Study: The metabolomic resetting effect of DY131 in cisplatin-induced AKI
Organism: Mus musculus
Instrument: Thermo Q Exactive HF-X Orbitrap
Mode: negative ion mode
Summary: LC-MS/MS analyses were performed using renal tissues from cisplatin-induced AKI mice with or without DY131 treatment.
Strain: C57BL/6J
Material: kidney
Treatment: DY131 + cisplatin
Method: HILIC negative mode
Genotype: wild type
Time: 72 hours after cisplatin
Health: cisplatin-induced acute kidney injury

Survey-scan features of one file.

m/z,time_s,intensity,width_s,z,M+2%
199.037,213,1.9e5,5,-,-
110.023,213,7.4e4,9,-,-
127.014,213,7.3e4,33,-,-
163.060,214,2.5e5,5,-,-
152.034,214,8.8e4,20,-,-
290.070,214,8.6e4,4,-,-
469.099,215,1.4e5,11,-,-
538.351,215,1.3e5,4,-,-
506.325,215,1.2e5,4,-,-
262.093,215,1.0e5,9,-,-
93.008,215,6.1e4,16,-,-
293.175,215,5.1e4,13,-,-
164.034,215,4.4e4,9,-,-
241.072,215,4.3e4,23,-,-
145.049,215,3.4e4,14,-,-
843.539,216,2.7e5,4,-,-
156.990,216,1.2e5,6,-,-
188.092,216,1.2e5,4,-,-
461.248,216,4.0e4,5,-,-
148.039,217,8.5e4,31,-,-
830.496,218,1.2e5,4,-,-
296.100,218,4.4e4,5,-,-
328.185,218,4.2e4,19,-,-
626.346,219,1.7e5,4,-,-
256.236,219,8.2e4,35,-,-
74.024,219,8.1e4,4,-,-
257.089,219,7.6e4,5,-,-
303.233,219,5.9e4,7,-,-
97.757,219,5.7e4,14,-,-
105.018,219,4.1e4,6,-,-
73.028,219,4.0e4,11,-,-
832.512,220,2.2e5,5,-,-
781.503,220,2.1e5,4,-,-
602.347,220,2.0e5,4,-,-
231.077,220,1.3e5,4,-,-
242.139,220,8.5e4,6,-,-
143.107,220,7.0e4,34,-,-
621.387,220,2.1e5,4,-,-
283.264,220,1.8e5,7,1,-
206.154,220,6.5e4,24,-,-
325.089,220,6.3e4,15,-,-
147.065,220,5.5e4,10,-,-
225.168,220,5.2e4,18,-,-
298.069,220,3.9e4,9,-,-
151.060,221,1.3e5,35,-,-
244.082,221,8.4e4,10,-,-
788.543,223,2.6e5,6,1,-
504.309,223,2.5e5,4,-,-
532.299,223,7.8e4,4,-,-
530.300,224,2.6e5,4,-,-
557.319,224,2.2e5,5,-,-
758.498,224,1.6e5,5,1,-
596.357,224,1.1e5,4,-,-
409.235,224,1.0e5,4,-,-
146.027,225,1.4e5,5,-,-
760.512,225,9.4e4,5,-,-
78.958,225,2.3e4,10,-,-
212.092,226,2.7e5,5,-,-
177.990,226,1.5e5,14,-,-
110.035,226,1.3e5,22,-,-
197.056,226,9.7e4,13,-,-
88.039,226,8.3e4,29,-,-
183.076,226,7.4e4,13,-,-
196.001,226,7.4e4,24,-,-
271.227,227,5.5e4,4,-,-
293.176,227,3.5e4,8,-,-
221.066,227,3.3e4,10,-,-
105.018,227,3.1e4,10,-,-
199.169,227,2.7e4,7,-,-
84.044,228,1.4e5,5,-,-
225.795,228,4.8e4,4,-,-
145.013,228,2.4e4,8,-,-
132.867,229,1.0e5,8,-,-
202.107,229,7.4e4,4,-,-
73.028,229,5.1e4,26,-,-
223.798,229,4.5e4,5,-,-
136.862,229,2.9e4,5,-,-
240.036,229,2.6e4,5,-,-
148.006,229,1.9e5,5,-,-
253.217,229,4.3e4,21,-,-
303.233,229,3.4e4,6,-,-
170.023,230,2.9e4,4,-,-
165.054,230,2.7e4,5,-,-
462.298,231,2.2e5,4,-,-
146.965,231,9.2e4,5,-,-
197.042,231,8.6e4,5,-,-
112.998,231,7.7e4,6,-,-
235.973,231,3.1e4,9,-,-
80.964,231,3.0e4,4,-,-
246.153,232,1.3e5,5,-,-
130.086,232,5.5e4,11,-,-
180.999,233,5.8e4,5,-,-
74.024,234,1.0e5,5,-,-
273.127,234,8.8e4,5,-,-
108.019,235,2.4e5,5,-,-
214.021,235,2.2e5,5,-,-
157.122,235,1.2e5,78,-,-
95.024,235,8.4e4,14,-,-
419.106,236,2.3e5,4,-,-
126.030,236,1.1e5,8,-,-
114.001,236,1.0e5,5,-,-
199.071,236,7.7e4,5,-,-
173.985,236,7.6e4,5,-,-
366.105,237,2.3e5,4,-,-
169.061,237,1.9e5,7,-,-
105.978,237,1.4e5,11,-,-
171.102,237,1.2e5,29,-,-
138.019,237,1.1e5,12,-,-
573.109,237,9.4e4,5,-,-
149.968,237,8.4e4,9,-,-
166.050,237,7.9e4,12,-,-
112.954,237,7.8e4,4,-,-
191.979,237,6.1e4,8,-,-
103.980,237,5.6e4,11,-,-
92.024,238,1.5e5,4,-,-
425.063,238,1.3e5,4,-,-
163.024,238,1.2e5,5,-,-
305.047,238,1.2e5,5,-,-
148.039,238,7.5e4,5,-,-
127.896,238,6.3e4,16,-,-
191.019,238,3.6e4,16,-,-
469.101,239,5.8e4,5,-,-
205.064,239,5.3e4,12,-,-
379.087,240,7.5e4,5,-,-
307.034,241,2.1e5,5,-,-
112.998,241,1.1e5,27,-,-
71.013,241,6.9e4,5,-,-
352.050,241,6.7e4,5,-,-
247.013,242,1.6e5,6,-,-
140.009,245,1.3e5,4,-,-
114.018,245,7.3e4,12,-,-
156.048,245,6.1e4,9,-,-
283.082,246,9.8e4,4,-,-
163.024,246,3.3e4,6,-,-
148.905,246,2.9e4,11,-,-
200.060,247,2.2e5,5,-,-
85.003,247,1.2e5,74,-,-
185.042,248,1.5e5,5,-,-
103.328,248,1.4e5,5,-,-
138.018,248,1.3e5,90,-,-
145.049,248,6.3e4,6,-,-
327.181,248,5.7e4,33,-,-
149.968,248,5.5e4,5,-,-
226.996,249,7.5e4,22,-,-
129.018,250,8.6e4,9,-,-
130.086,250,4.8e4,15,-,-
164.034,250,2.4e4,32,-,-
150.041,251,2.4e5,4,-,-
99.007,251,1.5e5,20,-,-
469.100,251,1.2e5,7,-,-
95.024,251,5.6e4,7,-,-
134.893,251,4.7e4,20,-,-
159.029,252,3.2e4,19,-,-
216.123,253,1.8e5,5,-,-
451.089,253,1.5e5,6,1,-
109.051,253,7.9e4,9,-,-
197.042,253,7.1e4,19,-,-
450.093,253,5.6e4,5,-,-
325.089,253,3.2e4,15,-,-
308.077,253,3.1e4,5,-,-
176.987,254,4.9e4,10,-,-
118.040,254,3.6e4,33,-,-
204.052,254,3.5e4,12,-,-
165.055,254,2.5e4,28,-,-
261.007,255,1.8e5,3,-,-
214.108,255,1.6e5,4,-,-
94.979,255,7.0e4,7,-,-
92.024,255,4.0e4,38,-,-
287.014,255,3.5e4,6,-,-
322.052,255,2.1e4,7,-,-
254.015,256,9.9e4,39,-,-
290.001,256,5.1e4,8,-,-
173.985,256,3.4e4,10,-,-
362.999,256,2.4e4,6,-,-
138.952,256,2.0e4,9,-,-
284.267,257,2.7e4,8,-,-
146.965,258,2.5e5,19,-,-
194.045,258,4.8e4,6,-,-
137.023,258,3.6e4,19,-,-
158.045,259,1.3e5,5,-,-
282.251,259,3.5e4,12,-,-
149.045,259,2.4e4,6,-,-
207.050,259,1.7e4,26,-,-
86.023,260,6.7e4,6,-,-
199.071,260,5.1e4,18,-,-
568.268,260,4.9e4,5,-,-
220.064,260,2.6e4,8,-,-
129.029,261,9.6e4,4,-,-
234.975,261,3.6e4,12,-,-
167.034,261,1.8e4,24,-,-
242.078,262,1.2e5,5,-,-
185.056,262,4.5e4,11,-,-
203.868,262,2.8e4,32,-,-
205.866,262,2.5e4,30,-,-
174.076,262,7.5e4,4,-,-
203.022,262,4.2e4,20,-,-
140.045,262,3.0e4,12,-,-
258.134,262,1.7e4,6,-,-
163.024,262,1.6e4,7,-,-
643.287,263,2.3e5,5,1,-
